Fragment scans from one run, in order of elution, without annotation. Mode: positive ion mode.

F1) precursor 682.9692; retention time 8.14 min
(87.051 : 159)
(99.086 : 314)
(103.044 : 344)
(108.094 : 217)
(117.098 : 958)
(131.080 : 162)
(147.071 : 266)
(157.127 : 206)
(175.138 : 1000)
(186.131 : 336)
(233.179 : 335)
(255.162 : 176)
(291.224 : 189)
(303.149 : 184)
(313.207 : 258)
(331.211 : 290)
(361.184 : 186)
(389.255 : 401)
(419.230 : 281)
(447.296 : 156)
(477.270 : 393)
(505.334 : 178)
(535.308 : 382)
(593.358 : 282)
(651.392 : 298)
(652.399 : 178)
(679.450 : 500)
(679.955 : 216)

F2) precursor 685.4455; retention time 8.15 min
(99.088 : 13)
(103.046 : 15)
(108.092 : 10)
(115.081 : 10)
(117.097 : 52)
(157.112 : 9)
(157.126 : 13)
(175.139 : 27)
(186.130 : 18)
(205.112 : 11)
(233.179 : 17)
(303.141 : 9)
(313.200 : 12)
(331.211 : 10)
(361.186 : 25)
(371.244 : 10)
(389.255 : 20)
(419.230 : 19)
(447.294 : 13)
(477.267 : 23)
(505.337 : 11)
(535.310 : 19)
(593.349 : 18)
(651.399 : 22)
(652.405 : 11)
(656.444 : 14)
(656.945 : 10)
(685.444 : 1000)

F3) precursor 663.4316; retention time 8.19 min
(81.039 : 7)
(87.050 : 6)
(99.086 : 8)
(103.045 : 21)
(115.082 : 7)
(117.097 : 53)
(157.109 : 25)
(175.139 : 30)
(186.128 : 15)
(233.179 : 15)
(255.161 : 7)
(313.204 : 14)
(331.206 : 7)
(375.200 : 21)
(389.256 : 22)
(433.245 : 33)
(447.292 : 17)
(491.286 : 24)
(492.285 : 7)
(505.344 : 8)
(549.267 : 6)
(549.326 : 17)
(607.366 : 11)
(608.374 : 11)
(634.432 : 14)
(634.927 : 13)
(661.460 : 18)
(663.431 : 1000)

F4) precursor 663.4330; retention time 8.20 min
(81.039 : 9)
(99.086 : 11)
(103.046 : 20)
(117.098 : 35)
(157.111 : 12)
(157.129 : 14)
(161.087 : 12)
(175.137 : 26)
(186.130 : 13)
(233.181 : 20)
(313.209 : 18)
(317.165 : 10)
(331.213 : 12)
(375.202 : 19)
(389.252 : 19)
(433.246 : 31)
(447.295 : 16)
(491.284 : 19)
(505.334 : 13)
(549.318 : 17)
(550.333 : 9)
(563.382 : 7)
(607.363 : 23)
(634.429 : 22)
(634.941 : 9)
(660.417 : 8)
(661.456 : 22)
(663.432 : 1000)

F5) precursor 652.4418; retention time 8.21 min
(87.050 : 132)
(99.087 : 195)
(103.046 : 337)
(117.097 : 593)
(131.077 : 208)
(133.092 : 174)
(161.088 : 116)
(175.139 : 663)
(233.180 : 292)
(337.276 : 1000)
(338.278 : 248)
(375.204 : 430)
(389.250 : 165)
(433.244 : 567)
(434.257 : 119)
(491.289 : 401)
(492.282 : 170)
(549.324 : 193)
(596.061 : 295)
(607.366 : 263)
(608.360 : 123)
(619.406 : 142)
(648.917 : 156)
(649.421 : 331)
(649.912 : 216)
(650.073 : 153)
(650.432 : 234)
(650.749 : 197)

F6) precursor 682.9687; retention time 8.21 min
(99.089 : 66)
(103.045 : 79)
(108.093 : 65)
(115.083 : 97)
(117.096 : 202)
(131.073 : 61)
(147.084 : 50)
(157.126 : 152)
(175.138 : 219)
(176.143 : 66)
(205.116 : 53)
(233.181 : 95)
(313.202 : 74)
(361.187 : 124)
(447.292 : 114)
(477.271 : 61)
(505.347 : 60)
(535.309 : 89)
(593.353 : 106)
(651.389 : 60)
(653.403 : 73)
(656.438 : 89)
(656.949 : 89)
(678.959 : 130)
(679.457 : 1000)
(679.955 : 341)
(680.457 : 211)
(681.465 : 64)

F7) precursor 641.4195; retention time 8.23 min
(87.051 : 10)
(99.087 : 11)
(117.061 : 16)
(117.098 : 62)
(147.107 : 11)
(157.127 : 19)
(175.137 : 31)
(233.178 : 26)
(255.163 : 13)
(291.227 : 10)
(313.205 : 11)
(331.174 : 16)
(371.208 : 10)
(389.215 : 22)
(389.253 : 16)
(390.220 : 10)
(429.286 : 10)
(447.260 : 25)
(447.292 : 23)
(487.325 : 10)
(505.299 : 20)
(563.349 : 24)
(581.711 : 11)
(605.417 : 10)
(612.413 : 40)
(612.920 : 18)
(621.383 : 16)
(641.419 : 1000)

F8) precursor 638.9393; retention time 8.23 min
(87.052 : 202)
(117.060 : 475)
(117.097 : 771)
(157.127 : 367)
(175.104 : 260)
(175.138 : 1000)
(233.181 : 309)
(313.203 : 398)
(331.174 : 248)
(389.218 : 552)
(389.251 : 333)
(447.257 : 207)
(447.294 : 335)
(505.294 : 299)
(505.343 : 357)
(506.302 : 308)
(545.361 : 191)
(563.342 : 282)
(564.351 : 234)
(581.388 : 284)
(612.414 : 653)
(612.924 : 506)
(613.431 : 253)
(621.394 : 366)
(635.413 : 533)
(635.741 : 297)
(636.069 : 222)
(636.429 : 198)

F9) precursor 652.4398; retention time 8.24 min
(99.087 : 225)
(103.046 : 435)
(115.082 : 324)
(117.096 : 578)
(157.128 : 502)
(161.089 : 274)
(175.140 : 431)
(186.131 : 208)
(233.181 : 266)
(337.275 : 1000)
(338.278 : 212)
(389.258 : 243)
(433.244 : 308)
(477.309 : 230)
(491.285 : 319)
(505.340 : 255)
(535.352 : 178)
(549.340 : 226)
(550.322 : 170)
(593.390 : 319)
(607.371 : 284)
(619.914 : 205)
(648.921 : 205)
(649.422 : 942)
(649.908 : 438)
(650.080 : 183)
(650.412 : 395)
(650.757 : 279)

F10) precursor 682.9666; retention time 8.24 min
(87.053 : 67)
(103.047 : 87)
(115.082 : 180)
(117.098 : 214)
(131.076 : 163)
(157.131 : 57)
(175.137 : 180)
(177.116 : 65)
(205.113 : 62)
(233.178 : 92)
(303.145 : 54)
(419.226 : 72)
(477.273 : 92)
(478.271 : 69)
(505.335 : 59)
(535.312 : 87)
(593.352 : 75)
(651.394 : 64)
(656.943 : 52)
(678.960 : 121)
(679.457 : 1000)
(679.960 : 546)
(680.461 : 139)
(680.973 : 113)
(681.406 : 79)

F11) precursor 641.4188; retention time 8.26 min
(99.087 : 13)
(115.082 : 13)
(117.060 : 20)
(117.098 : 42)
(157.107 : 15)
(175.101 : 9)
(175.141 : 26)
(233.141 : 8)
(233.179 : 17)
(255.159 : 7)
(313.169 : 7)
(313.206 : 11)
(331.176 : 12)
(331.215 : 9)
(371.244 : 9)
(389.219 : 27)
(447.258 : 28)
(448.266 : 7)
(505.300 : 24)
(506.305 : 7)
(563.340 : 19)
(564.355 : 8)
(612.419 : 39)
(612.918 : 31)
(613.415 : 11)
(621.378 : 14)
(622.398 : 9)
(641.419 : 1000)

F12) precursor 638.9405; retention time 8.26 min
(99.087 : 285)
(115.082 : 142)
(117.060 : 247)
(117.097 : 784)
(133.091 : 156)
(157.127 : 356)
(175.138 : 674)
(233.177 : 256)
(313.202 : 224)
(331.172 : 146)
(331.215 : 224)
(389.218 : 397)
(389.251 : 276)
(429.281 : 161)
(447.260 : 561)
(447.293 : 332)
(505.302 : 439)
(506.326 : 151)
(563.340 : 417)
(605.413 : 142)
(612.417 : 1000)
(612.919 : 729)
(613.424 : 294)
(621.386 : 377)
(622.390 : 177)
(635.423 : 782)
(635.941 : 186)
(637.428 : 157)

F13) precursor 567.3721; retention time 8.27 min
(89.066 : 43)
(99.085 : 46)
(117.096 : 149)
(133.089 : 38)
(145.093 : 85)
(175.139 : 60)
(233.182 : 52)
(253.219 : 37)
(313.199 : 48)
(331.214 : 76)
(371.241 : 67)
(375.219 : 36)
(389.252 : 91)
(393.224 : 53)
(404.241 : 42)
(433.276 : 46)
(437.232 : 97)
(447.297 : 98)
(462.280 : 46)
(491.292 : 38)
(503.321 : 40)
(505.340 : 60)
(554.318 : 42)
(564.680 : 37)
(565.352 : 94)
(565.448 : 54)
(565.694 : 54)
(567.368 : 1000)

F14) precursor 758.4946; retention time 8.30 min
(87.050 : 14)
(99.087 : 21)
(103.044 : 26)
(115.083 : 13)
(117.097 : 77)
(131.076 : 13)
(157.107 : 27)
(157.128 : 18)
(158.081 : 21)
(175.138 : 57)
(186.129 : 28)
(233.180 : 34)
(244.172 : 14)
(273.188 : 13)
(313.201 : 16)
(389.255 : 29)
(391.195 : 24)
(447.294 : 37)
(449.239 : 19)
(505.340 : 15)
(507.279 : 21)
(563.374 : 17)
(565.320 : 24)
(623.364 : 23)
(681.411 : 25)
(739.443 : 17)
(740.455 : 19)
(758.493 : 1000)

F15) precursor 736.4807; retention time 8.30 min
(99.087 : 14)
(103.045 : 12)
(115.079 : 11)
(117.098 : 85)
(131.077 : 11)
(157.110 : 15)
(157.128 : 12)
(163.098 : 11)
(175.138 : 40)
(186.131 : 26)
(233.181 : 23)
(313.200 : 17)
(331.211 : 11)
(337.276 : 15)
(347.171 : 16)
(389.253 : 21)
(405.211 : 18)
(447.294 : 38)
(463.258 : 19)
(505.335 : 19)
(521.292 : 27)
(545.369 : 11)
(563.367 : 10)
(579.332 : 12)
(637.385 : 24)
(679.455 : 12)
(695.417 : 14)
(736.478 : 1000)

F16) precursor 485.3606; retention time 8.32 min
(483.380 : 128)
(485.364 : 1000)

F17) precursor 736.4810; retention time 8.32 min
(87.052 : 12)
(99.086 : 17)
(103.045 : 15)
(117.098 : 47)
(131.077 : 12)
(157.109 : 30)
(157.128 : 19)
(175.139 : 38)
(186.128 : 27)
(233.178 : 24)
(255.160 : 15)
(313.203 : 14)
(331.213 : 16)
(335.258 : 16)
(337.272 : 17)
(347.171 : 21)
(389.253 : 25)
(405.211 : 19)
(447.294 : 20)
(505.336 : 20)
(521.295 : 13)
(563.376 : 12)
(579.340 : 23)
(637.375 : 28)
(638.385 : 12)
(695.415 : 32)
(707.484 : 13)
(736.479 : 1000)

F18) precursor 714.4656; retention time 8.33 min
(103.046 : 15)
(115.082 : 11)
(117.096 : 44)
(118.102 : 12)
(147.072 : 12)
(157.109 : 14)
(157.128 : 13)
(172.098 : 11)
(175.139 : 37)
(186.127 : 12)
(215.148 : 16)
(233.178 : 21)
(313.205 : 14)
(331.214 : 11)
(361.186 : 16)
(389.250 : 17)
(419.225 : 22)
(447.292 : 31)
(477.268 : 21)
(478.271 : 12)
(505.336 : 13)
(535.314 : 19)
(593.351 : 28)
(651.393 : 23)
(652.402 : 13)
(709.431 : 24)
(710.438 : 14)
(714.466 : 1000)

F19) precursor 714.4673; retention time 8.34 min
(81.038 : 12)
(87.050 : 11)
(99.086 : 13)
(103.045 : 18)
(117.097 : 49)
(147.072 : 15)
(157.110 : 15)
(175.138 : 36)
(186.130 : 22)
(233.179 : 16)
(255.160 : 17)
(313.204 : 14)
(331.217 : 17)
(361.188 : 21)
(371.245 : 14)
(389.257 : 38)
(419.228 : 23)
(447.294 : 29)
(477.267 : 23)
(505.335 : 16)
(535.310 : 22)
(593.353 : 24)
(651.395 : 28)
(685.463 : 19)
(685.962 : 19)
(709.435 : 24)
(710.440 : 11)
(714.467 : 1000)

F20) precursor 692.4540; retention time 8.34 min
(103.045 : 17)
(108.092 : 10)
(117.097 : 48)
(137.113 : 13)
(157.109 : 23)
(157.130 : 15)
(161.088 : 13)
(175.138 : 37)
(186.129 : 27)
(233.180 : 28)
(255.160 : 10)
(291.221 : 9)
(331.215 : 10)
(375.206 : 21)
(389.255 : 22)
(433.244 : 20)
(447.296 : 26)
(491.288 : 21)
(505.333 : 12)
(549.324 : 21)
(607.358 : 20)
(621.426 : 9)
(663.453 : 14)
(663.949 : 12)
(665.416 : 17)
(689.443 : 27)
(690.470 : 10)
(692.453 : 1000)

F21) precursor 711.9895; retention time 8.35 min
(99.088 : 285)
(103.045 : 366)
(108.092 : 199)
(115.081 : 306)
(117.097 : 1000)
(147.071 : 243)
(157.109 : 457)
(157.128 : 339)
(175.140 : 670)
(186.128 : 361)
(233.178 : 320)
(313.203 : 286)
(331.214 : 318)
(361.183 : 368)
(389.252 : 521)
(419.228 : 459)
(447.296 : 340)
(477.270 : 304)
(505.336 : 260)
(535.305 : 391)
(593.351 : 360)
(651.392 : 405)
(685.453 : 229)
(685.969 : 217)
(708.477 : 495)
(708.974 : 240)
(709.443 : 521)
(710.437 : 254)

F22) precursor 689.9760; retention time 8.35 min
(87.052 : 247)
(99.088 : 215)
(103.046 : 557)
(115.083 : 172)
(117.097 : 1000)
(118.101 : 207)
(133.093 : 161)
(157.109 : 351)
(175.138 : 714)
(186.129 : 390)
(233.179 : 633)
(317.160 : 175)
(331.203 : 184)
(375.204 : 413)
(389.258 : 288)
(433.239 : 412)
(447.294 : 458)
(491.290 : 209)
(505.337 : 222)
(549.327 : 398)
(550.329 : 168)
(607.373 : 355)
(663.446 : 345)
(663.954 : 276)
(665.415 : 500)
(666.410 : 251)
(686.452 : 256)
(687.462 : 225)

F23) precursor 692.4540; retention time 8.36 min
(99.087 : 12)
(103.045 : 20)
(115.081 : 9)
(117.097 : 35)
(157.109 : 12)
(157.127 : 16)
(175.139 : 33)
(179.102 : 10)
(186.130 : 9)
(233.178 : 12)
(313.200 : 12)
(331.215 : 12)
(375.202 : 21)
(389.252 : 27)
(433.244 : 27)
(434.250 : 10)
(447.297 : 15)
(491.288 : 18)
(505.338 : 10)
(549.322 : 20)
(563.381 : 8)
(607.367 : 18)
(663.448 : 15)
(663.958 : 12)
(665.408 : 27)
(666.412 : 9)
(689.440 : 10)
(692.453 : 1000)

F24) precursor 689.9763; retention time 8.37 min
(87.052 : 166)
(99.087 : 298)
(103.045 : 397)
(108.093 : 173)
(115.081 : 384)
(117.097 : 776)
(133.092 : 161)
(157.111 : 172)
(157.127 : 214)
(161.088 : 223)
(175.138 : 1000)
(186.129 : 181)
(233.181 : 325)
(291.220 : 187)
(313.202 : 264)
(331.212 : 215)
(375.200 : 478)
(389.255 : 408)
(433.243 : 405)
(447.292 : 265)
(491.284 : 413)
(505.338 : 203)
(549.326 : 291)
(607.368 : 282)
(663.448 : 228)
(663.952 : 173)
(665.409 : 472)
(686.460 : 373)

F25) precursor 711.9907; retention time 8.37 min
(99.086 : 243)
(103.047 : 309)
(115.081 : 288)
(117.097 : 1000)
(147.072 : 201)
(157.107 : 320)
(157.128 : 189)
(175.137 : 660)
(186.129 : 202)
(205.113 : 261)
(233.178 : 328)
(331.212 : 227)
(361.188 : 244)
(389.252 : 256)
(419.226 : 173)
(447.294 : 214)
(477.272 : 416)
(535.310 : 260)
(593.357 : 190)
(651.390 : 333)
(707.984 : 157)
(708.481 : 881)
(708.802 : 302)
(708.977 : 555)
(709.134 : 539)
(709.469 : 712)
(709.783 : 234)
(710.439 : 322)

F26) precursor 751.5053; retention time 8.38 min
(87.051 : 18)
(115.082 : 21)
(117.097 : 66)
(131.075 : 20)
(151.091 : 24)
(157.107 : 25)
(157.129 : 19)
(175.138 : 35)
(177.119 : 20)
(186.128 : 41)
(233.181 : 18)
(255.159 : 17)
(313.201 : 18)
(331.213 : 18)
(371.247 : 13)
(377.217 : 14)
(389.256 : 28)
(447.300 : 25)
(493.300 : 25)
(505.341 : 14)
(551.343 : 27)
(609.387 : 23)
(667.424 : 35)
(725.482 : 32)
(747.976 : 22)
(748.478 : 35)
(749.531 : 13)
(751.505 : 1000)

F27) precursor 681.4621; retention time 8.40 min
(87.051 : 230)
(99.086 : 361)
(103.045 : 362)
(115.083 : 402)
(117.098 : 709)
(131.078 : 151)
(133.089 : 144)
(157.128 : 260)
(161.087 : 241)
(175.137 : 784)
(233.180 : 363)
(291.223 : 177)
(375.206 : 312)
(389.255 : 230)
(433.244 : 357)
(491.286 : 358)
(549.336 : 196)
(550.330 : 146)
(607.369 : 334)
(620.406 : 218)
(665.404 : 185)
(666.416 : 167)
(677.932 : 225)
(678.409 : 251)
(678.456 : 677)
(678.955 : 514)
(679.445 : 944)
(679.773 : 1000)

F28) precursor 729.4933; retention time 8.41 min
(99.085 : 30)
(103.047 : 18)
(108.092 : 24)
(115.081 : 20)
(117.097 : 99)
(133.089 : 26)
(157.107 : 38)
(157.127 : 32)
(175.139 : 73)
(186.128 : 26)
(233.180 : 57)
(291.222 : 21)
(306.284 : 44)
(313.201 : 33)
(331.215 : 21)
(333.188 : 18)
(371.242 : 21)
(389.254 : 39)
(447.294 : 26)
(449.275 : 46)
(463.256 : 17)
(505.336 : 25)
(565.355 : 36)
(623.401 : 35)
(681.431 : 24)
(725.959 : 18)
(726.459 : 28)
(729.489 : 1000)

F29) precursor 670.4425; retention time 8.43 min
(81.039 : 9)
(87.050 : 10)
(99.088 : 14)
(115.082 : 12)
(117.061 : 25)
(117.097 : 39)
(133.092 : 8)
(157.109 : 9)
(175.100 : 11)
(175.138 : 36)
(186.129 : 17)
(233.178 : 21)
(255.160 : 12)
(313.205 : 19)
(331.179 : 14)
(331.214 : 20)
(371.240 : 12)
(389.217 : 27)
(389.250 : 22)
(390.220 : 8)
(447.264 : 28)
(505.297 : 25)
(505.340 : 14)
(563.344 : 21)
(621.391 : 20)
(641.436 : 32)
(641.940 : 28)
(670.440 : 1000)

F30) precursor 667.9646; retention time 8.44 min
(87.051 : 269)
(108.092 : 205)
(115.083 : 238)
(117.061 : 242)
(117.097 : 760)
(157.126 : 281)
(175.138 : 541)
(186.128 : 298)
(233.179 : 345)
(291.220 : 184)
(313.203 : 290)
(371.243 : 159)
(389.221 : 439)
(390.257 : 174)
(447.258 : 619)
(447.296 : 386)
(505.301 : 499)
(506.340 : 158)
(563.343 : 400)
(621.384 : 371)
(641.436 : 539)
(641.935 : 367)
(642.445 : 199)
(664.443 : 288)
(664.769 : 853)
(665.097 : 1000)
(665.437 : 842)
(665.765 : 415)

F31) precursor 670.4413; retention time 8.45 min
(99.087 : 16)
(115.080 : 10)
(117.062 : 25)
(117.097 : 49)
(157.110 : 13)
(157.126 : 12)
(175.101 : 7)
(175.138 : 40)
(186.131 : 7)
(233.177 : 14)
(255.159 : 8)
(313.203 : 12)
(331.175 : 10)
(331.215 : 10)
(371.244 : 12)
(389.220 : 28)
(389.251 : 17)
(447.258 : 26)
(447.293 : 19)
(505.304 : 27)
(506.298 : 9)
(563.339 : 20)
(621.390 : 24)
(622.384 : 10)
(641.437 : 26)
(641.943 : 25)
(642.444 : 8)
(670.440 : 1000)

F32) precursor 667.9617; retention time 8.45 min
(87.052 : 111)
(115.083 : 139)
(117.060 : 249)
(117.098 : 367)
(157.111 : 151)
(175.101 : 100)
(175.138 : 537)
(233.177 : 142)
(313.204 : 126)
(331.177 : 102)
(331.213 : 121)
(389.221 : 221)
(389.253 : 167)
(447.257 : 209)
(447.288 : 202)
(505.303 : 212)
(563.339 : 207)
(621.384 : 220)
(641.439 : 327)
(641.942 : 270)
(642.446 : 114)
(664.453 : 278)
(664.766 : 604)
(665.098 : 1000)
(665.381 : 109)
(665.437 : 579)
(665.770 : 263)
(666.105 : 107)

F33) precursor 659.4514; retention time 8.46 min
(87.051 : 395)
(99.088 : 460)
(108.094 : 443)
(115.083 : 346)
(117.061 : 870)
(117.098 : 1000)
(133.093 : 790)
(157.126 : 361)
(175.105 : 380)
(175.138 : 954)
(177.119 : 307)
(233.177 : 402)
(389.218 : 493)
(447.257 : 464)
(448.267 : 369)
(505.302 : 499)
(506.303 : 303)
(561.331 : 218)
(563.340 : 760)
(564.344 : 292)
(607.406 : 222)
(621.387 : 516)
(622.380 : 469)
(623.405 : 253)
(639.394 : 196)
(656.436 : 598)
(656.943 : 512)
(657.432 : 298)

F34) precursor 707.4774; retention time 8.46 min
(103.045 : 30)
(115.083 : 37)
(117.098 : 56)
(131.077 : 26)
(157.112 : 31)
(175.139 : 58)
(186.129 : 66)
(233.179 : 44)
(313.201 : 25)
(331.211 : 39)
(347.204 : 21)
(389.252 : 58)
(447.294 : 26)
(505.344 : 37)
(521.336 : 20)
(579.372 : 21)
(637.414 : 24)
(649.423 : 21)
(649.774 : 32)
(650.104 : 21)
(650.434 : 25)
(670.442 : 53)
(670.941 : 40)
(695.446 : 29)
(703.943 : 32)
(704.444 : 29)
(705.454 : 33)
(707.477 : 1000)

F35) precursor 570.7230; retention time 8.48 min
(81.039 : 180)
(89.067 : 238)
(117.097 : 733)
(133.092 : 242)
(157.124 : 194)
(175.138 : 436)
(186.128 : 203)
(295.171 : 225)
(313.202 : 217)
(322.874 : 184)
(331.211 : 265)
(371.244 : 491)
(389.251 : 977)
(390.258 : 228)
(393.212 : 382)
(411.248 : 319)
(437.251 : 190)
(440.272 : 311)
(447.294 : 1000)
(469.286 : 263)
(498.315 : 390)
(498.820 : 221)
(505.336 : 363)
(506.346 : 217)
(527.329 : 192)
(545.363 : 234)
(563.373 : 286)
(567.340 : 518)

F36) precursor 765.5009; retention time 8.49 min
(81.039 : 15)
(87.052 : 15)
(99.086 : 26)
(103.044 : 25)
(108.092 : 17)
(115.083 : 23)
(117.097 : 56)
(157.110 : 32)
(157.126 : 30)
(175.138 : 47)
(186.129 : 34)
(215.151 : 19)
(233.179 : 34)
(313.201 : 21)
(331.219 : 21)
(371.244 : 20)
(389.253 : 33)
(405.212 : 18)
(447.295 : 18)
(463.251 : 23)
(505.333 : 19)
(521.294 : 14)
(579.337 : 17)
(637.379 : 36)
(638.383 : 15)
(695.426 : 24)
(753.465 : 28)
(765.501 : 1000)

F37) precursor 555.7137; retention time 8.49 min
(89.067 : 161)
(117.098 : 198)
(133.091 : 161)
(223.068 : 1000)
(224.073 : 181)
(225.048 : 632)
(267.005 : 116)
(281.054 : 162)
(285.013 : 653)
(286.014 : 105)
(287.006 : 107)
(299.065 : 833)
(300.066 : 273)
(303.030 : 95)
(313.202 : 139)
(331.214 : 106)
(355.072 : 948)
(356.073 : 275)
(357.071 : 312)
(371.106 : 312)
(371.243 : 154)
(373.094 : 122)
(389.252 : 248)
(407.223 : 97)
(447.287 : 169)
(505.329 : 128)
(523.303 : 141)
(553.301 : 99)

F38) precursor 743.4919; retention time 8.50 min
(99.087 : 14)
(103.047 : 26)
(115.081 : 15)
(117.097 : 58)
(157.110 : 17)
(157.127 : 21)
(175.137 : 44)
(186.129 : 18)
(215.150 : 16)
(233.180 : 21)
(255.161 : 12)
(313.203 : 18)
(331.212 : 23)
(361.186 : 21)
(389.254 : 34)
(390.255 : 13)
(419.226 : 22)
(447.297 : 32)
(477.269 : 24)
(505.335 : 24)
(535.314 : 24)
(563.372 : 17)
(593.361 : 24)
(621.422 : 14)
(651.391 : 25)
(709.436 : 31)
(741.447 : 14)
(743.488 : 1000)

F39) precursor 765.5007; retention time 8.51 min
(87.050 : 17)
(99.087 : 21)
(103.045 : 24)
(115.082 : 18)
(117.098 : 74)
(157.108 : 41)
(157.128 : 23)
(175.137 : 60)
(186.129 : 38)
(215.152 : 13)
(233.178 : 30)
(255.163 : 20)
(331.213 : 25)
(347.173 : 17)
(371.247 : 14)
(389.252 : 31)
(405.212 : 25)
(447.295 : 43)
(463.252 : 30)
(505.334 : 24)
(521.297 : 25)
(563.383 : 20)
(579.334 : 20)
(621.420 : 14)
(637.379 : 28)
(695.421 : 22)
(753.464 : 29)
(765.500 : 1000)

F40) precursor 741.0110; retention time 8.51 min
(87.052 : 276)
(99.088 : 350)
(103.046 : 381)
(108.093 : 244)
(115.082 : 422)
(117.098 : 985)
(157.110 : 310)
(172.095 : 256)
(175.138 : 1000)
(186.130 : 497)
(233.178 : 450)
(313.202 : 313)
(331.210 : 324)
(361.182 : 252)
(389.258 : 432)
(419.226 : 508)
(447.298 : 575)
(477.270 : 376)
(505.331 : 390)
(535.311 : 292)
(563.380 : 252)
(593.355 : 440)
(651.392 : 508)
(679.462 : 225)
(709.436 : 472)
(710.439 : 224)
(737.495 : 457)
(737.798 : 247)

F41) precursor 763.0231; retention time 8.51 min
(87.051 : 325)
(99.088 : 277)
(103.046 : 346)
(115.081 : 235)
(117.097 : 934)
(157.108 : 280)
(157.126 : 248)
(175.138 : 703)
(186.130 : 260)
(233.179 : 623)
(331.212 : 154)
(347.170 : 238)
(389.254 : 429)
(405.208 : 292)
(447.297 : 404)
(463.255 : 235)
(505.333 : 387)
(521.295 : 257)
(563.385 : 199)
(579.337 : 234)
(637.373 : 249)
(695.422 : 341)
(696.422 : 189)
(753.465 : 458)
(754.460 : 166)
(759.513 : 1000)
(760.012 : 304)
(760.514 : 234)

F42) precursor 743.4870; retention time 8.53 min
(99.088 : 25)
(103.046 : 17)
(115.082 : 14)
(117.097 : 62)
(147.070 : 13)
(157.109 : 20)
(157.128 : 21)
(175.139 : 55)
(186.128 : 33)
(205.113 : 13)
(215.152 : 11)
(233.179 : 25)
(303.144 : 11)
(313.201 : 21)
(331.213 : 19)
(361.186 : 18)
(371.243 : 14)
(389.253 : 40)
(419.228 : 21)
(447.294 : 46)
(477.270 : 20)
(505.338 : 24)
(535.310 : 23)
(563.380 : 17)
(593.355 : 24)
(651.392 : 33)
(709.439 : 28)
(743.486 : 1000)

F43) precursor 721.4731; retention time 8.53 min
(87.051 : 12)
(99.087 : 15)
(103.046 : 26)
(115.081 : 10)
(117.097 : 49)
(157.109 : 23)
(157.127 : 20)
(161.087 : 16)
(175.139 : 48)
(186.128 : 22)
(233.178 : 22)
(313.201 : 23)
(331.211 : 16)
(371.240 : 11)
(375.203 : 19)
(389.253 : 29)
(433.242 : 22)
(447.297 : 26)
(491.286 : 27)
(505.337 : 24)
(549.330 : 18)
(563.374 : 13)
(607.368 : 19)
(665.406 : 26)
(692.471 : 16)
(692.976 : 10)
(718.471 : 14)
(721.473 : 1000)

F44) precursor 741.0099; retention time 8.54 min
(99.086 : 382)
(103.046 : 216)
(115.082 : 291)
(117.097 : 1000)
(133.093 : 161)
(147.071 : 220)
(157.127 : 438)
(175.139 : 825)
(186.130 : 344)
(205.112 : 200)
(233.176 : 333)
(313.202 : 277)
(331.208 : 233)
(361.185 : 176)
(389.253 : 469)
(419.225 : 187)
(447.294 : 250)
(448.293 : 168)
(477.270 : 303)
(505.337 : 212)
(535.311 : 374)
(563.379 : 191)
(593.354 : 220)
(651.393 : 397)
(709.429 : 249)
(737.492 : 551)
(737.994 : 257)
(738.492 : 167)

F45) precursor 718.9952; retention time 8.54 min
(99.088 : 294)
(103.045 : 473)
(115.082 : 313)
(117.097 : 990)
(131.078 : 152)
(157.127 : 347)
(175.138 : 1000)
(186.131 : 507)
(215.150 : 132)
(233.179 : 518)
(313.202 : 313)
(331.214 : 194)
(375.201 : 308)
(389.255 : 471)
(433.243 : 333)
(447.297 : 297)
(491.285 : 427)
(492.287 : 158)
(505.337 : 242)
(549.327 : 462)
(563.385 : 244)
(607.367 : 484)
(608.372 : 132)
(665.411 : 525)
(692.462 : 143)
(692.979 : 152)
(715.469 : 249)
(715.978 : 148)

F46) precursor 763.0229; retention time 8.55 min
(87.051 : 66)
(103.046 : 79)
(115.082 : 132)
(117.096 : 274)
(157.110 : 104)
(157.129 : 83)
(175.138 : 191)
(186.129 : 62)
(233.181 : 142)
(291.219 : 65)
(313.199 : 91)
(331.218 : 69)
(347.174 : 59)
(389.251 : 104)
(447.291 : 106)
(463.255 : 50)
(505.340 : 63)
(563.375 : 44)
(579.334 : 67)
(637.381 : 108)
(695.405 : 58)
(753.469 : 66)
(759.013 : 284)
(759.515 : 1000)
(760.015 : 470)
(760.511 : 124)
(761.028 : 49)
(761.483 : 45)

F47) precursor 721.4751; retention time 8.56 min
(87.051 : 12)
(99.088 : 12)
(103.046 : 21)
(115.082 : 12)
(117.097 : 56)
(157.110 : 25)
(157.127 : 19)
(161.087 : 12)
(175.139 : 37)
(179.104 : 13)
(186.129 : 29)
(233.179 : 27)
(255.160 : 13)
(313.204 : 20)
(371.245 : 14)
(375.202 : 25)
(389.256 : 28)
(433.243 : 38)
(447.295 : 31)
(491.283 : 21)
(505.334 : 23)
(549.325 : 23)
(607.367 : 25)
(621.410 : 12)
(665.409 : 17)
(666.411 : 12)
(692.473 : 16)
(721.473 : 1000)

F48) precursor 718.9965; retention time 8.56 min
(87.051 : 179)
(99.086 : 269)
(103.046 : 460)
(115.082 : 254)
(117.097 : 1000)
(157.109 : 289)
(157.127 : 318)
(161.087 : 347)
(175.138 : 824)
(186.130 : 348)
(215.149 : 240)
(233.179 : 329)
(313.204 : 307)
(331.212 : 240)
(375.201 : 276)
(389.256 : 517)
(433.241 : 367)
(447.294 : 422)
(491.289 : 319)
(505.333 : 267)
(549.326 : 468)
(607.369 : 428)
(608.371 : 221)
(665.415 : 433)
(692.479 : 271)
(692.975 : 200)
(715.478 : 288)
(715.979 : 182)

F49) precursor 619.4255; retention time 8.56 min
(87.049 : 244)
(89.067 : 375)
(99.086 : 322)
(115.080 : 427)
(117.096 : 1000)
(133.094 : 442)
(157.127 : 249)
(175.138 : 777)
(177.120 : 293)
(221.145 : 217)
(349.189 : 215)
(368.213 : 221)
(371.242 : 309)
(389.256 : 400)
(433.273 : 215)
(447.297 : 724)
(455.778 : 297)
(505.333 : 539)
(513.311 : 255)
(539.307 : 255)
(563.380 : 396)
(583.390 : 339)
(583.896 : 249)
(597.354 : 368)
(609.384 : 232)
(616.062 : 257)
(616.400 : 251)
(617.411 : 238)

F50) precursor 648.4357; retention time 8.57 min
(81.039 : 168)
(87.050 : 191)
(89.067 : 167)
(117.097 : 627)
(131.076 : 154)
(133.092 : 287)
(157.131 : 291)
(175.137 : 433)
(331.204 : 148)
(337.240 : 311)
(371.246 : 143)
(389.257 : 449)
(403.231 : 176)
(447.292 : 259)
(448.295 : 156)
(461.277 : 178)
(505.329 : 219)
(549.358 : 142)
(563.373 : 175)
(569.315 : 186)
(590.709 : 144)
(591.064 : 241)
(612.414 : 1000)
(612.919 : 779)
(613.412 : 198)
(621.431 : 229)
(645.080 : 253)
(645.477 : 171)

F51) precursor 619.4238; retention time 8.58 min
(81.039 : 383)
(87.051 : 584)
(89.067 : 434)
(99.088 : 381)
(108.091 : 469)
(115.081 : 391)
(117.096 : 1000)
(133.093 : 733)
(157.128 : 520)
(175.139 : 659)
(177.119 : 520)
(233.178 : 405)
(313.200 : 551)
(331.211 : 301)
(389.249 : 597)
(418.259 : 239)
(429.282 : 259)
(447.296 : 772)
(455.279 : 290)
(456.284 : 228)
(505.334 : 553)
(539.304 : 412)
(542.335 : 235)
(563.380 : 323)
(583.402 : 297)
(597.345 : 641)
(616.394 : 255)

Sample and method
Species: Mus musculus
Mass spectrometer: impact
Infection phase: post
Material: feces
Health: Chagas disease (infected)
Time: day 28 post-infection
Method: LC-MS C18 positive ESI, maXis Impact
Treatment: Trypanosoma cruzi infection (CL+Luc)
Latitude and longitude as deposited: 32.84 N, 117.26 W
Extract: 50% methanol
Keywords: Chagas, fecal, Trypanosoma cruzi
MassIVE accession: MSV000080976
